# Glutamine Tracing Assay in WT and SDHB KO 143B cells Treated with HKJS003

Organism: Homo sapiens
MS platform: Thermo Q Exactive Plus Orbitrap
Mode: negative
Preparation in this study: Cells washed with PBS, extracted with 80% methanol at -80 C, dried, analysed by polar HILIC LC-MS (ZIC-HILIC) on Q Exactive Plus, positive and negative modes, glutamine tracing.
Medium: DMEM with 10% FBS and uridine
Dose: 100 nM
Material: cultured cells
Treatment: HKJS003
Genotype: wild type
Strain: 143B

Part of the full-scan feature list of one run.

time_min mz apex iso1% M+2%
7.76 246.922 3.3e5 - -
7.76 295.055 1.9e5 - -
7.76 410.973 6.1e4 - -
7.78 197.807 4.9e5 - -
7.78 117.018 3.9e5 - -
7.78 215.041 2.8e5 - -
7.78 136.990 2.5e5 - -
7.78 133.991 2.3e5 - -
7.78 116.034 2.1e5 - -
7.78 219.033 2.1e5 - -
7.78 369.121 1.7e5 26 -
7.78 129.018 1.5e5 - -
7.78 102.018 1.4e5 - -
7.78 187.097 1.4e5 - -
7.78 105.018 1.2e5 - -
7.78 148.062 1.0e5 - -
7.78 355.011 1.0e5 - -
7.80 188.093 1.4e5 - -
7.80 121.032 1.4e5 - -
7.80 239.140 1.3e5 - -
7.80 329.006 1.1e5 - -
7.80 297.053 9.2e4 - -
7.80 110.975 8.5e4 - -
7.80 215.134 8.0e4 - -
7.80 155.107 7.2e4 - -
7.80 233.968 6.4e4 - -
7.80 105.037 6.3e4 - -
7.81 293.011 3.0e5 6 36
7.81 331.001 1.2e5 - -
7.83 178.006 2.6e5 - -
7.83 142.050 1.9e5 - -
7.83 330.004 1.3e5 - -
7.83 269.116 1.0e5 - -
7.83 223.074 9.6e4 - -
7.83 222.078 7.1e4 - -
7.83 285.111 6.1e4 - -
7.83 317.050 9.8e4 - -
7.85 347.075 4.8e5 16 29
7.85 293.029 1.7e5 - -
7.85 99.044 1.1e5 - -
